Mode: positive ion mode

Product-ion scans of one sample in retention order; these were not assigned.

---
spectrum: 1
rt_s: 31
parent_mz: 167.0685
productMz: [84.9621, 102.9704, 107.0431, 109.0296, 120.0815, 121.0851, 125.0886, 125.9894, 126.0522, 134.9436, 137.0155, 143.9941, 144.9642, 145.9981, 146.0610, 156.0294, 162.0039, 167.0676]
RelativeIntensity: [23.9, 9.2, 5.3, 16.4, 24.2, 6.4, 6.4, 6.1, 6.1, 5.6, 10.3, 11.9, 7.2, 7.2, 7.8, 8.6, 5.0, 100.0]

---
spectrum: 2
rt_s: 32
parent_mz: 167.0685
productMz: [84.9612, 102.9691, 107.0370, 107.0840, 118.0617, 120.0818, 125.9846, 139.0380, 143.9937, 144.0454, 144.9658, 147.0332, 149.0330, 154.9464, 157.0342, 167.0676]
RelativeIntensity: [6.9, 14.1, 7.2, 7.2, 8.2, 38.4, 9.7, 5.7, 10.4, 7.2, 11.6, 8.5, 7.9, 7.2, 10.4, 100.0]

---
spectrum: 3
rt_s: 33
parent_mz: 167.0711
productMz: [84.9605, 102.9732, 109.0310, 109.0676, 120.0793, 121.0851, 121.1062, 123.0453, 125.9862, 139.9886, 143.9846, 148.9730, 151.0840, 162.0055, 167.0673]
RelativeIntensity: [13.9, 9.1, 6.1, 5.0, 4.8, 9.8, 3.9, 6.7, 12.4, 5.0, 8.5, 3.9, 4.3, 6.1, 100.0]

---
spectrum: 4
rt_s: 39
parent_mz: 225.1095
productMz: [95.0831, 121.0647, 122.0987, 131.9769, 161.9680, 166.0830, 167.0708, 174.0471, 184.9532, 190.9661, 197.0125, 198.0585, 208.0513, 221.0154, 225.1087]
RelativeIntensity: [7.7, 6.8, 7.7, 7.1, 5.5, 7.4, 5.8, 6.4, 8.0, 7.4, 7.4, 8.0, 5.8, 7.1, 100.0]

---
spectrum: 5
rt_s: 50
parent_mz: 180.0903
productMz: [84.9634, 85.0620, 109.0999, 118.0541, 119.9355, 125.0937, 127.0538, 131.9722, 141.0508, 143.1091, 144.0621, 151.0249, 151.1792, 157.9713, 159.0675, 160.0608, 161.0615, 171.0864, 173.0379, 180.0918]
RelativeIntensity: [5.9, 4.3, 6.1, 10.8, 3.8, 9.5, 5.0, 5.9, 5.4, 7.0, 6.8, 4.3, 4.7, 3.6, 7.9, 6.3, 4.7, 100.0, 3.6, 35.8]

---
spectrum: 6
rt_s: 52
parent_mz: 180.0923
productMz: [85.0641, 97.0994, 118.0475, 125.0964, 135.0568, 137.0191, 140.9889, 143.0011, 143.1051, 145.0610, 161.0975, 162.0811, 171.0861, 173.0476, 177.0060, 180.0912]
RelativeIntensity: [7.8, 10.8, 24.4, 9.2, 9.8, 7.1, 6.4, 8.8, 14.9, 9.5, 5.8, 7.8, 100.0, 16.3, 11.5, 88.5]

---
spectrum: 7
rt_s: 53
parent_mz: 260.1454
productMz: [95.0473, 125.0932, 144.1077, 153.0786, 162.0792, 162.9702, 166.0826, 171.0859, 178.0705, 180.0916, 181.1012, 183.1035, 192.1563, 193.0707, 203.0738, 211.0547, 214.9388, 217.0756, 219.0800, 233.0134, 236.9388, 243.2129]
RelativeIntensity: [14.4, 12.6, 18.0, 25.1, 12.0, 13.2, 11.4, 30.5, 22.8, 100.0, 27.0, 16.2, 13.2, 16.2, 18.0, 16.2, 13.8, 28.7, 16.8, 15.0, 11.4, 18.0]

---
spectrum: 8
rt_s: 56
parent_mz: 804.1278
productMz: [181.0850, 182.0834, 183.0994, 184.1020, 280.8333, 380.2758, 385.8752, 412.9859, 442.8877, 446.0803, 481.0581, 491.9804, 530.3868, 557.8101, 563.3388, 585.4675, 599.4931, 634.0016, 644.0001, 676.9417, 718.1975, 768.5708]
RelativeIntensity: [17.5, 8.2, 100.0, 8.4, 3.0, 5.5, 5.0, 3.8, 3.5, 3.3, 3.5, 4.7, 5.6, 4.6, 3.3, 3.3, 3.7, 4.1, 16.9, 5.0, 3.5, 4.9]

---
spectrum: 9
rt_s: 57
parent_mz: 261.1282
productMz: [132.1002, 163.1082, 171.0843, 172.0855, 183.9798, 188.0461, 195.9626, 197.0450, 207.1422, 215.0634, 225.0729, 232.0175, 233.0915, 242.1578, 261.1318]
RelativeIntensity: [6.0, 5.1, 15.1, 8.2, 6.9, 10.3, 5.1, 12.4, 13.6, 6.6, 6.0, 8.2, 10.0, 7.6, 100.0]

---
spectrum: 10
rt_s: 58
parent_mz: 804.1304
productMz: [181.0241, 181.0843, 182.0878, 183.0973, 184.1073, 202.0658, 253.9479, 283.0418, 323.0772, 383.8639, 393.3566, 450.1288, 481.0054, 541.9283, 548.8799, 556.5349, 582.6079, 601.5358, 640.9620, 644.0104, 667.7062, 669.8876]
RelativeIntensity: [5.8, 54.9, 13.8, 100.0, 8.0, 5.6, 6.6, 6.6, 4.8, 6.1, 6.4, 5.8, 5.8, 8.0, 5.3, 5.6, 6.1, 8.0, 5.8, 28.4, 6.9, 5.6]

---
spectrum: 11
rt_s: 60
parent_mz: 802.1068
productMz: [181.0833, 183.0991, 241.1402, 310.8071, 344.8940, 382.8758, 391.3253, 394.8900, 418.9182, 439.7629, 463.5267, 486.8787, 521.0568, 530.9034, 560.9907, 577.0776, 643.9807, 644.0175, 645.0107, 661.0356, 678.3107, 690.1966]
RelativeIntensity: [100.0, 63.9, 4.9, 5.8, 4.9, 8.4, 6.0, 4.9, 4.4, 9.3, 5.8, 4.4, 5.1, 4.6, 4.4, 4.6, 6.0, 10.8, 4.9, 4.4, 4.4, 4.2]

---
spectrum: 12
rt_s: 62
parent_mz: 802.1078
productMz: [180.9437, 181.0860, 182.0839, 183.0992, 184.0971, 185.0443, 185.1073, 285.0073, 404.9592, 440.0852, 442.8448, 484.7597, 488.0854, 521.0332, 523.0164, 617.9869, 622.0428, 644.0018, 689.9355, 735.6017, 775.9998, 792.8250]
RelativeIntensity: [8.1, 100.0, 8.9, 65.8, 5.1, 7.8, 5.9, 6.2, 8.4, 5.4, 5.7, 5.4, 7.0, 5.4, 5.1, 5.4, 6.7, 10.2, 7.3, 7.6, 7.8, 5.9]

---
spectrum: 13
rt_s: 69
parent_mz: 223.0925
productMz: [116.9212, 119.0858, 121.0668, 122.0600, 127.0782, 129.9931, 133.0502, 146.0421, 182.9977, 198.9605, 200.0216, 205.0374, 216.9778, 223.0963]
RelativeIntensity: [5.9, 6.8, 5.0, 5.9, 5.9, 8.0, 8.0, 7.7, 7.1, 9.5, 12.8, 5.9, 4.7, 100.0]

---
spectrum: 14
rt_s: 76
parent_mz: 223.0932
productMz: [98.9757, 143.0026, 223.0921]
RelativeIntensity: [8.1, 9.6, 100.0]

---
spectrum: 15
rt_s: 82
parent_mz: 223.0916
productMz: [83.0141, 117.9357, 137.0654, 169.0621, 179.1092, 179.1473, 193.0007, 198.9694, 200.8519, 213.9706, 223.0936]
RelativeIntensity: [4.4, 3.5, 5.9, 4.4, 4.6, 3.3, 4.4, 4.8, 5.2, 5.5, 100.0]

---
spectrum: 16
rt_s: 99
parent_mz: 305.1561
productMz: [107.0416, 110.9655, 137.0607, 138.0615, 139.0531, 158.0621, 177.0023, 190.0070, 217.0162, 218.8690, 263.9087, 265.9093, 266.0421, 271.1693, 285.0582, 305.1543]
RelativeIntensity: [7.4, 6.0, 21.1, 6.0, 8.0, 4.6, 4.8, 4.6, 6.6, 6.8, 5.1, 7.4, 7.7, 10.3, 4.6, 100.0]

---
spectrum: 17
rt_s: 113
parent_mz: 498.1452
productMz: [110.9729, 115.0457, 153.0588, 185.0811, 207.0700, 212.9394, 241.1533, 257.0343, 266.1176, 276.0778, 283.1574, 301.0632, 303.0658, 309.1407, 317.0826, 327.0301, 331.0831, 347.1328, 389.1388, 433.5173, 453.1207, 498.1483]
RelativeIntensity: [14.2, 17.0, 15.3, 100.0, 17.0, 17.6, 16.5, 15.9, 21.0, 15.3, 19.3, 18.8, 18.8, 19.3, 21.0, 17.6, 15.9, 15.3, 24.4, 17.6, 15.3, 36.9]

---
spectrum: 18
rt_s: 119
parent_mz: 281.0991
productMz: [127.0713, 146.9940, 153.0573, 166.0247, 172.0553, 185.0800, 185.9861, 194.0539, 195.0612, 203.0230, 204.0821, 211.0546, 223.0562, 232.0597, 241.0635, 244.0600, 259.0613, 263.0919, 264.1846, 268.0694, 277.0693, 281.1021]
RelativeIntensity: [11.2, 10.4, 28.4, 12.1, 10.4, 29.2, 10.1, 12.6, 11.5, 13.2, 12.9, 21.1, 28.4, 52.2, 12.4, 16.3, 61.5, 21.9, 11.2, 100.0, 21.4, 17.4]

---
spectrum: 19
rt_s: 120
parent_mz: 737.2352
productMz: [185.0794, 211.0566, 237.0663, 256.9767, 259.3125, 263.0930, 268.0673, 301.0565, 346.9801, 370.9718, 385.0782, 445.0965, 495.1902, 498.1493, 499.1189, 499.1550, 500.1397, 501.1526, 502.0238, 517.1193, 535.0775, 707.8683]
RelativeIntensity: [38.0, 8.6, 9.9, 11.2, 8.9, 10.9, 16.3, 14.4, 10.5, 9.3, 12.5, 11.8, 8.6, 100.0, 9.9, 24.0, 11.8, 10.5, 9.9, 32.0, 9.9, 11.5]

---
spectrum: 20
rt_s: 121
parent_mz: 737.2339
productMz: [153.0520, 185.0793, 223.1217, 227.0915, 232.0965, 313.0566, 341.0557, 343.0759, 351.1018, 381.0692, 426.0424, 441.9682, 453.1373, 498.1540, 499.1726, 500.1395, 501.1635, 517.1269, 518.1137, 535.1373, 568.0403, 661.0184]
RelativeIntensity: [7.5, 15.3, 7.3, 7.1, 6.2, 7.5, 6.2, 6.9, 10.9, 7.1, 6.7, 6.4, 13.7, 100.0, 8.9, 6.7, 19.1, 18.0, 8.2, 9.3, 6.2, 6.4]

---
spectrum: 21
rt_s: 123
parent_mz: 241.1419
productMz: [101.0165, 101.0636, 119.0821, 169.0892, 177.9731, 180.1112, 191.0167, 195.0253, 195.9973, 202.1124, 223.1303, 227.1026, 241.1388]
RelativeIntensity: [5.1, 8.7, 6.7, 8.7, 10.3, 5.1, 5.4, 10.6, 8.3, 6.7, 6.1, 5.1, 100.0]

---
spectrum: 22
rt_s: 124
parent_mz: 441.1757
productMz: [84.9594, 156.0230, 185.0829, 211.1409, 216.0438, 241.1365, 243.0376, 293.0247, 299.1411, 317.0920, 324.0587, 349.0526, 352.9461, 355.1383, 389.2257, 411.0863, 422.1268, 441.1728]
RelativeIntensity: [4.4, 4.9, 5.2, 6.5, 7.1, 6.8, 4.9, 7.1, 7.9, 11.2, 7.9, 4.9, 4.6, 6.5, 4.6, 5.7, 9.3, 100.0]

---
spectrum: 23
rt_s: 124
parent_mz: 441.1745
productMz: [156.0159, 189.0479, 195.9769, 201.0397, 203.0149, 215.0416, 221.1274, 241.1414, 248.0281, 264.0221, 271.0448, 278.0596, 323.1155, 331.9527, 332.0161, 396.1381, 410.8772, 418.0218, 441.1717]
RelativeIntensity: [10.6, 7.6, 4.5, 6.3, 7.3, 9.1, 5.5, 4.0, 8.8, 4.8, 8.1, 6.5, 6.0, 5.0, 7.8, 5.8, 5.0, 5.0, 100.0]

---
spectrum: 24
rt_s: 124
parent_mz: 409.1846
productMz: [114.9670, 145.0176, 165.0968, 170.0561, 170.9977, 183.1421, 207.0118, 209.0759, 213.0514, 221.0755, 221.1063, 232.9302, 236.9859, 292.0274, 302.9646, 359.2557, 365.1000, 366.1491, 390.9985, 391.2018, 407.2086, 409.1791]
RelativeIntensity: [10.4, 14.9, 8.4, 7.1, 9.4, 10.7, 9.1, 9.7, 8.1, 7.1, 7.4, 8.4, 7.8, 9.4, 7.4, 9.7, 12.6, 7.8, 11.3, 13.6, 8.1, 100.0]

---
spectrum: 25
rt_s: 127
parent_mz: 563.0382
productMz: [139.0040, 192.0630, 195.9615, 225.0518, 234.1073, 246.0592, 250.0129, 267.1584, 281.1435, 288.8850, 293.0146, 294.0178, 295.0063, 295.1479, 337.0692, 376.1396, 391.0732, 399.0358, 409.1828, 461.2362, 481.5294, 485.5685]
RelativeIntensity: [6.7, 6.7, 8.9, 7.0, 7.0, 6.7, 6.7, 8.9, 6.7, 6.7, 100.0, 7.3, 10.1, 7.0, 9.5, 8.3, 12.2, 8.3, 7.3, 11.3, 8.0, 6.7]

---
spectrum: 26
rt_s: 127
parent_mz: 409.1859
productMz: [127.0060, 156.9727, 192.0371, 193.0943, 211.0940, 225.1084, 225.9771, 249.0732, 259.0200, 261.0614, 265.1348, 276.9394, 291.0684, 303.0554, 323.0753, 353.0382, 391.1829, 393.3463, 395.1811, 399.0358, 407.1789, 409.1822]
RelativeIntensity: [7.3, 4.7, 5.7, 5.7, 5.2, 7.8, 6.0, 8.3, 8.6, 10.2, 5.7, 8.1, 7.3, 6.5, 5.7, 6.0, 13.5, 8.1, 5.7, 6.5, 9.9, 100.0]

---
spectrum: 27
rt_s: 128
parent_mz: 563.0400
productMz: [156.0066, 191.0278, 224.0651, 233.9472, 235.0456, 259.0068, 263.0596, 266.1638, 268.9898, 271.0308, 293.0154, 294.0155, 295.0081, 295.1545, 301.9848, 315.1322, 344.9959, 369.2787, 412.0458, 427.0988, 452.5399, 560.9068]
RelativeIntensity: [17.6, 8.1, 6.9, 8.4, 9.3, 6.6, 6.9, 8.4, 6.6, 20.3, 100.0, 14.0, 20.0, 6.9, 10.2, 9.6, 10.7, 6.6, 9.9, 9.3, 11.0, 8.7]

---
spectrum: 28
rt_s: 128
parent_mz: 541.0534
productMz: [156.0091, 241.1501, 250.0782, 268.1620, 269.1378, 271.0323, 271.9992, 272.0263, 272.8785, 283.1512, 284.1667, 300.1506, 311.0135, 325.1565, 343.0468, 346.0013, 363.0084, 372.0652, 443.4348, 455.2316, 478.8148, 499.2134]
RelativeIntensity: [39.1, 11.4, 8.2, 9.1, 24.0, 100.0, 10.1, 18.3, 7.9, 23.3, 10.4, 6.9, 9.5, 6.9, 6.9, 7.6, 21.8, 7.3, 9.8, 7.3, 11.4, 8.8]

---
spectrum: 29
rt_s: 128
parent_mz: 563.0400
productMz: [108.0466, 156.0153, 230.9914, 291.2420, 293.0145, 294.0127, 295.0186, 295.0874, 295.1470, 311.0219, 326.9893, 347.0395, 349.0275, 404.9674, 438.1194, 454.1567, 471.5350, 486.0005, 511.0738, 527.1323, 533.0978, 561.2773]
RelativeIntensity: [3.8, 5.4, 5.0, 3.4, 100.0, 13.0, 11.4, 5.0, 4.4, 6.3, 3.4, 6.0, 4.2, 3.4, 3.2, 4.2, 3.2, 4.0, 3.8, 4.3, 4.7, 4.2]

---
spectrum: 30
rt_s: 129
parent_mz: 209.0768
productMz: [133.9959, 161.0305, 177.0543, 180.0815, 184.9677, 197.0473, 209.0765]
RelativeIntensity: [8.3, 6.7, 5.7, 10.0, 20.7, 7.7, 100.0]

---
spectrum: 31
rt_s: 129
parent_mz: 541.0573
productMz: [108.0443, 116.0282, 155.9908, 156.0104, 158.0075, 231.1080, 251.1291, 267.1237, 267.1524, 268.1706, 269.1301, 271.0303, 272.0309, 273.0286, 280.1198, 281.1415, 283.1164, 293.0017, 295.1557, 317.1894, 396.1204, 428.1209]
RelativeIntensity: [14.2, 5.1, 10.4, 34.9, 4.4, 5.0, 4.8, 5.5, 6.7, 6.4, 6.7, 100.0, 14.5, 6.9, 4.6, 9.6, 6.2, 4.4, 4.8, 4.4, 4.4, 5.1]

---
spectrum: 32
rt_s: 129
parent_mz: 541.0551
productMz: [116.0254, 156.0093, 157.0229, 195.0302, 241.1541, 269.1307, 271.0323, 272.0372, 272.1441, 273.0310, 283.1501, 291.9787, 299.1102, 305.1080, 307.1231, 312.0810, 327.1382, 344.9938, 395.0148, 458.5600, 483.9261, 521.2195]
RelativeIntensity: [4.2, 74.7, 3.9, 4.0, 5.2, 4.5, 100.0, 17.0, 4.2, 17.1, 10.8, 3.9, 3.9, 4.4, 5.0, 6.3, 5.8, 5.8, 4.5, 7.1, 4.8, 4.4]

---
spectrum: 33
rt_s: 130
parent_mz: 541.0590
productMz: [108.0455, 117.0338, 156.0114, 157.0131, 219.0624, 265.0720, 269.1381, 271.0327, 272.0357, 273.0260, 280.1182, 281.1412, 288.9944, 303.0747, 309.1222, 310.7769, 318.9918, 333.0550, 348.0798, 433.9356, 448.0239, 519.1194]
RelativeIntensity: [3.8, 2.1, 30.2, 5.8, 2.3, 2.2, 9.5, 100.0, 11.0, 4.9, 2.7, 4.2, 2.2, 2.2, 2.1, 2.1, 2.2, 2.1, 2.7, 2.2, 2.7, 2.7]

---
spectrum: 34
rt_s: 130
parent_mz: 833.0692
productMz: [146.1201, 156.0174, 190.0658, 247.9283, 271.0320, 293.0151, 294.0141, 295.0121, 296.0054, 313.0211, 417.4677, 430.1641, 497.8769, 515.3225, 548.0405, 558.8787, 563.0292, 563.6726, 564.0264, 566.6442, 621.0416, 650.9623]
RelativeIntensity: [5.9, 6.3, 5.1, 4.8, 14.1, 100.0, 27.6, 6.3, 6.3, 5.7, 5.9, 6.5, 7.2, 4.6, 6.9, 5.3, 17.7, 7.4, 5.1, 8.2, 5.1, 7.2]

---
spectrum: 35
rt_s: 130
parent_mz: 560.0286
productMz: [192.9801, 207.0721, 241.0100, 245.0700, 251.1269, 271.0371, 277.1028, 290.3238, 291.1193, 293.0133, 294.0076, 294.9882, 311.0235, 326.9965, 335.0172, 345.0026, 418.0194, 426.5162, 431.0030, 440.1028, 476.0573, 492.5983]
RelativeIntensity: [8.2, 7.7, 7.7, 9.0, 7.9, 27.2, 6.6, 8.7, 8.7, 100.0, 15.6, 8.7, 18.2, 7.7, 8.4, 7.9, 9.2, 7.4, 9.8, 6.9, 8.4, 7.7]

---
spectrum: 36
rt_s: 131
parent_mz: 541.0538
productMz: [133.0961, 156.0115, 257.0759, 267.1244, 269.0914, 269.1390, 271.0320, 271.1311, 272.0334, 273.0245, 274.0320, 282.1460, 283.1491, 344.9994, 462.4706, 511.0646]
RelativeIntensity: [2.1, 36.1, 2.0, 3.7, 2.4, 6.1, 100.0, 2.1, 10.4, 7.5, 2.3, 2.1, 2.9, 2.6, 2.1, 2.0]

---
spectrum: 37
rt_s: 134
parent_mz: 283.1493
productMz: [118.0604, 136.9680, 140.9591, 157.0983, 158.0081, 169.0828, 178.9648, 189.0956, 192.9050, 201.1474, 209.0429, 213.2675, 221.0712, 231.0313, 238.0814, 239.0968, 264.0973, 265.1429, 267.1453, 271.0498, 281.1340, 283.1494]
RelativeIntensity: [4.6, 3.7, 3.9, 3.2, 3.6, 3.7, 3.6, 5.8, 2.7, 4.1, 5.3, 4.9, 6.6, 3.7, 4.1, 4.1, 6.0, 13.3, 3.6, 3.1, 8.2, 100.0]

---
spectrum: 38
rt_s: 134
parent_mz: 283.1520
productMz: [98.9753, 121.0603, 152.0560, 160.9773, 172.0622, 179.0721, 184.0479, 193.1219, 197.0473, 198.0702, 215.1361, 219.0491, 221.0344, 261.0923, 263.1656, 265.1385, 269.0792, 271.0527, 281.0891, 281.1350, 281.1959, 283.1530]
RelativeIntensity: [4.2, 4.2, 4.9, 3.8, 2.9, 10.7, 5.0, 7.1, 6.4, 5.9, 3.8, 3.8, 2.9, 5.7, 3.5, 14.4, 3.5, 3.8, 5.4, 12.8, 4.5, 100.0]

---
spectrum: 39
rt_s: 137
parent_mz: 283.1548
productMz: [102.9634, 108.0828, 121.0269, 123.0791, 150.0167, 172.9408, 186.9480, 193.0450, 193.1257, 196.0592, 203.1194, 209.0793, 217.9649, 225.1052, 235.0802, 261.0208, 265.1428, 266.1460, 267.1290, 271.9870, 276.0822, 283.1514]
RelativeIntensity: [6.0, 6.4, 4.8, 5.4, 5.6, 4.8, 3.7, 6.2, 8.3, 5.0, 7.9, 4.1, 5.4, 4.1, 5.4, 3.9, 14.5, 4.1, 9.8, 4.4, 4.6, 100.0]

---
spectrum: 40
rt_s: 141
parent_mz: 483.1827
productMz: [83.0718, 118.0211, 125.0700, 184.2303, 189.0338, 193.0812, 209.0392, 239.1243, 253.1455, 263.1206, 265.9514, 304.1005, 307.1029, 307.1555, 311.9777, 319.0656, 322.1042, 356.1022, 439.1914, 458.9951, 473.9934, 483.1782]
RelativeIntensity: [6.1, 7.2, 6.9, 7.2, 6.1, 5.6, 6.1, 11.9, 6.4, 8.1, 10.6, 8.3, 7.2, 6.4, 9.4, 8.1, 8.6, 6.1, 6.4, 11.4, 5.8, 100.0]

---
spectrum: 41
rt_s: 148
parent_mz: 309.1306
productMz: [87.0456, 97.1038, 123.0756, 149.0144, 151.0338, 167.1022, 177.0690, 181.0503, 191.0478, 206.0811, 210.9719, 222.0847, 233.0374, 234.0855, 251.1272, 268.3190, 286.1644, 288.9161, 295.0293, 301.1348, 307.1272, 309.1284]
RelativeIntensity: [5.2, 7.7, 5.4, 5.4, 6.8, 6.3, 6.8, 7.7, 5.9, 7.9, 6.1, 9.0, 8.6, 7.9, 7.0, 5.9, 6.8, 7.0, 6.3, 9.0, 26.4, 100.0]

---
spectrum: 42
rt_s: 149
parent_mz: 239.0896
productMz: [81.0729, 89.0659, 126.0644, 145.0494, 145.0875, 159.9662, 165.0848, 176.9810, 194.0766, 195.1445, 198.0452, 200.8393, 201.9206, 201.9785, 203.1070, 205.0825, 217.0791, 217.9769, 221.1630, 235.0827, 237.0644, 239.0901]
RelativeIntensity: [11.6, 12.2, 10.9, 7.4, 7.7, 8.7, 20.3, 9.0, 9.6, 9.6, 8.4, 12.2, 9.6, 8.0, 8.7, 8.4, 8.7, 9.3, 8.0, 19.0, 12.5, 100.0]

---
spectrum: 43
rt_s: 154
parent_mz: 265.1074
productMz: [141.0717, 145.0346, 147.0734, 149.0569, 163.0805, 173.0602, 173.1000, 175.0452, 189.0090, 190.0616, 194.0592, 202.0639, 205.0820, 207.0838, 208.0476, 209.1099, 217.0867, 219.1025, 227.0385, 227.1277, 247.1077, 249.1075]
RelativeIntensity: [14.9, 24.6, 32.1, 22.4, 23.9, 61.9, 18.7, 23.1, 25.4, 61.9, 22.4, 19.4, 64.9, 20.2, 27.6, 32.1, 50.7, 18.7, 17.2, 14.9, 16.4, 100.0]

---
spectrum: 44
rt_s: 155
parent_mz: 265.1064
productMz: [117.0683, 128.0686, 133.0993, 135.0788, 145.0659, 152.9966, 155.0535, 157.0484, 165.0937, 172.9329, 180.0596, 187.0772, 203.0720, 204.0781, 205.0859, 217.0855, 223.0696, 223.0936, 236.0890, 249.1085, 262.0051, 265.1042]
RelativeIntensity: [14.6, 26.9, 16.9, 22.3, 16.9, 15.4, 16.9, 21.5, 16.2, 16.2, 14.6, 16.9, 20.8, 26.1, 55.4, 18.5, 16.9, 19.2, 37.7, 17.7, 16.2, 100.0]

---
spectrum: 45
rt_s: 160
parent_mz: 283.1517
productMz: [99.0428, 121.0314, 123.0409, 124.0451, 137.0989, 139.1104, 151.0338, 167.0659, 170.0424, 183.1012, 215.1019, 223.0890, 223.1255, 225.1090, 243.0987, 251.1275, 265.0752, 265.1388, 266.1558, 267.1676, 281.1301, 283.1553]
RelativeIntensity: [10.7, 19.4, 81.5, 14.6, 10.7, 10.7, 9.4, 11.0, 12.6, 25.2, 9.1, 11.0, 14.6, 30.7, 9.4, 12.9, 8.1, 11.3, 11.0, 15.5, 10.7, 100.0]

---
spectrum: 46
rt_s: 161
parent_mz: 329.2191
productMz: [85.0317, 102.0622, 137.1004, 154.0937, 155.1096, 158.0916, 165.0527, 170.0225, 175.1112, 186.1244, 189.0924, 192.0740, 197.1107, 219.0833, 231.0982, 241.0857, 267.0206, 268.0624, 291.1032, 318.1750, 327.0572, 329.2206]
RelativeIntensity: [7.8, 5.9, 6.4, 6.7, 8.3, 13.1, 7.4, 6.9, 11.2, 6.4, 12.1, 6.2, 6.2, 8.6, 9.0, 11.9, 6.7, 7.1, 7.4, 8.1, 9.0, 100.0]

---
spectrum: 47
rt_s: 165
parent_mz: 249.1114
productMz: [94.0732, 108.0550, 111.0831, 115.0739, 129.0716, 139.0595, 140.9863, 141.0699, 143.0769, 160.0464, 161.0964, 165.0043, 172.9976, 175.0720, 187.0748, 191.0491, 205.0206, 207.0505, 230.0623, 231.1064, 233.1630, 249.1097]
RelativeIntensity: [7.1, 9.5, 10.8, 7.8, 9.8, 7.4, 7.8, 9.1, 7.1, 7.1, 10.8, 8.8, 8.1, 8.1, 13.5, 10.5, 7.4, 9.5, 9.1, 14.9, 7.8, 100.0]

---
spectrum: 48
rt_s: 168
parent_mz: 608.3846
productMz: [181.0522, 188.0854, 252.0023, 267.1519, 272.9489, 279.1358, 297.0265, 304.9585, 321.1514, 365.1628, 366.1550, 383.2438, 401.1309, 449.9882, 461.0284, 516.2461, 591.3470, 591.4454, 592.3968, 606.0656, 606.2154, 608.3786]
RelativeIntensity: [27.7, 21.9, 29.4, 100.0, 25.2, 29.4, 24.4, 32.8, 25.2, 52.9, 40.3, 21.0, 26.0, 26.0, 33.6, 25.2, 37.0, 23.5, 34.4, 27.7, 28.6, 56.3]

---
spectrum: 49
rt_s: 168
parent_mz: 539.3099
productMz: [123.0792, 131.0066, 203.0583, 212.1369, 215.0749, 257.0525, 267.1617, 268.1692, 281.1102, 285.1392, 288.1249, 295.0423, 307.1151, 325.0893, 327.1590, 333.9757, 358.1255, 368.0628, 377.0200, 408.1245, 462.1164, 477.2134]
RelativeIntensity: [23.9, 42.5, 21.3, 18.6, 27.4, 24.8, 100.0, 28.3, 28.3, 27.4, 23.0, 19.5, 20.4, 22.1, 19.5, 20.4, 20.4, 31.0, 23.9, 26.6, 25.7, 23.0]

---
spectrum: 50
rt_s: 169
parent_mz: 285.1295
productMz: [83.0520, 85.0250, 123.0813, 125.0684, 151.0721, 156.0141, 167.0324, 183.0514, 187.0410, 193.0827, 202.8650, 212.0850, 221.0763, 224.0662, 231.0496, 235.1056, 245.0649, 249.1510, 279.0482, 283.1707, 283.3215, 285.1299]
RelativeIntensity: [9.0, 7.6, 7.3, 6.0, 10.3, 7.3, 7.1, 6.0, 6.0, 8.4, 6.0, 7.9, 5.7, 8.2, 11.7, 9.0, 6.0, 9.0, 6.8, 9.2, 6.0, 100.0]

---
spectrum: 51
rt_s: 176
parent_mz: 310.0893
productMz: [85.0852, 92.0542, 113.1018, 115.0567, 138.0266, 173.0390, 183.0326, 189.1262, 199.0898, 207.0646, 217.0741, 217.0966, 219.0236, 223.0191, 234.1008, 259.0965, 263.0810, 265.1467, 280.1002, 291.1574, 308.1568, 310.0869]
RelativeIntensity: [33.8, 36.5, 29.7, 37.9, 59.5, 48.7, 41.9, 47.3, 37.9, 29.7, 35.1, 39.2, 31.1, 33.8, 32.4, 35.1, 32.4, 41.9, 39.2, 71.6, 50.0, 100.0]

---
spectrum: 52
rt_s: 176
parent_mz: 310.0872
productMz: [97.0391, 98.9750, 123.0389, 125.0618, 125.1063, 128.9821, 154.0633, 157.0672, 182.0783, 193.1616, 202.1339, 205.1209, 217.0923, 220.8835, 233.1509, 238.0659, 246.0262, 256.1046, 274.0415, 286.0721, 291.1732, 304.0881]
RelativeIntensity: [64.6, 41.6, 38.5, 40.0, 40.0, 44.6, 61.6, 44.6, 40.0, 46.2, 52.3, 47.7, 49.3, 43.1, 100.0, 43.1, 49.3, 43.1, 40.0, 43.1, 44.6, 46.2]

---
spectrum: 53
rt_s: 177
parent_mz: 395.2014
productMz: [123.0416, 123.0812, 149.0571, 165.0078, 167.0650, 178.9976, 187.0956, 192.1415, 207.0553, 211.1655, 239.0271, 252.2901, 269.0922, 284.0019, 295.1531, 345.1580, 370.1737, 370.6735, 378.2212, 393.1865, 393.2401, 395.2060]
RelativeIntensity: [3.8, 5.1, 6.3, 4.5, 8.1, 3.8, 3.8, 3.8, 4.1, 5.3, 3.8, 4.3, 4.0, 5.3, 4.5, 5.0, 9.4, 6.3, 4.6, 15.4, 4.3, 100.0]

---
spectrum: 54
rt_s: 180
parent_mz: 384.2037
productMz: [99.0430, 122.0639, 125.0589, 147.0495, 161.0239, 178.1179, 195.1088, 200.9446, 205.1309, 211.1129, 218.0970, 244.9432, 247.1058, 249.0939, 280.1282, 310.0846, 325.1534, 339.1287, 361.0296, 382.2059, 382.2632, 384.2070]
RelativeIntensity: [8.2, 11.7, 9.6, 10.2, 7.6, 8.7, 8.2, 8.2, 17.8, 8.2, 8.5, 9.3, 8.5, 7.6, 7.9, 9.3, 14.3, 11.1, 8.5, 15.7, 11.7, 100.0]

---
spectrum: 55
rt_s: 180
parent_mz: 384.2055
productMz: [87.0580, 123.0366, 125.0468, 133.0840, 149.0580, 151.0086, 196.0641, 205.1301, 212.2714, 224.1005, 258.0790, 292.1900, 302.0767, 316.1409, 324.1127, 338.2117, 353.2254, 358.0992, 381.2367, 382.1902, 382.2288, 384.2045]
RelativeIntensity: [4.0, 4.0, 4.5, 9.0, 4.3, 4.3, 5.0, 5.2, 6.1, 4.2, 4.5, 4.2, 4.9, 5.0, 4.7, 4.7, 4.3, 4.7, 4.5, 6.8, 6.4, 100.0]

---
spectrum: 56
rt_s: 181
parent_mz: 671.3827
productMz: [81.0337, 89.0625, 179.1086, 187.0634, 197.0751, 214.0582, 282.0890, 299.0464, 333.8838, 339.1940, 341.2146, 342.1566, 360.7701, 363.1148, 370.1700, 418.9497, 473.1066, 537.0337, 545.2129, 623.0164, 635.2079, 671.3862]
RelativeIntensity: [7.2, 8.4, 7.2, 9.0, 7.8, 10.7, 7.5, 8.4, 9.0, 9.6, 7.5, 7.5, 10.1, 7.8, 9.3, 7.8, 7.5, 7.2, 7.2, 9.3, 8.4, 100.0]

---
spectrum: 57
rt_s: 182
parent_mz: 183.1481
productMz: [77.0045, 84.9593, 100.0825, 102.9441, 126.0781, 130.9643, 142.9703, 151.0555, 153.0262, 155.0663, 156.1376, 157.1525, 159.9696, 161.1033, 163.0757, 167.1447, 172.0740, 183.1472]
RelativeIntensity: [6.1, 5.2, 12.6, 9.4, 5.2, 5.8, 6.5, 16.8, 7.4, 9.7, 100.0, 5.2, 16.2, 9.4, 12.0, 5.5, 10.4, 50.1]

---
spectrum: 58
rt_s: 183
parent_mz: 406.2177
productMz: [105.0702, 113.0995, 150.0741, 151.0750, 166.0890, 202.0848, 205.0586, 221.1389, 251.9862, 263.0794, 276.0947, 291.0613, 342.1787, 360.2462, 366.1269, 389.1655, 395.7281, 396.7422, 403.7038, 404.2093, 404.7130, 406.2151]
RelativeIntensity: [3.2, 2.7, 3.4, 2.9, 5.1, 2.9, 3.8, 3.7, 4.1, 3.1, 2.9, 4.0, 3.8, 3.8, 3.3, 3.2, 2.9, 3.1, 2.9, 5.1, 4.1, 100.0]

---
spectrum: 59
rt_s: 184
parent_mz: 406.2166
productMz: [89.0598, 117.0664, 123.0436, 131.0747, 133.0485, 159.1155, 180.1065, 212.8317, 250.0592, 250.9466, 258.0822, 309.1733, 311.1140, 312.9485, 325.1313, 351.2526, 373.2343, 387.1032, 389.1859, 395.7314, 397.2476, 406.2172]
RelativeIntensity: [5.6, 5.1, 7.0, 4.9, 5.6, 5.1, 5.8, 4.9, 7.7, 5.1, 4.9, 5.3, 6.7, 5.3, 6.3, 5.1, 4.7, 4.7, 6.7, 4.9, 4.9, 100.0]

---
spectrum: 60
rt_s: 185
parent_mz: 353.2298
productMz: [86.0627, 111.0781, 137.0107, 153.0546, 191.0662, 200.0605, 247.0809, 247.9355, 258.0840, 267.0861, 273.0574, 273.1297, 283.0385, 289.9884, 294.1383, 295.1431, 307.0993, 327.2038, 335.2250, 351.1408, 351.1798, 353.2308]
RelativeIntensity: [7.9, 7.4, 7.4, 6.0, 6.5, 5.6, 7.4, 6.5, 9.7, 9.7, 6.3, 5.8, 6.7, 7.2, 5.6, 7.9, 6.5, 6.5, 10.2, 7.9, 10.9, 100.0]
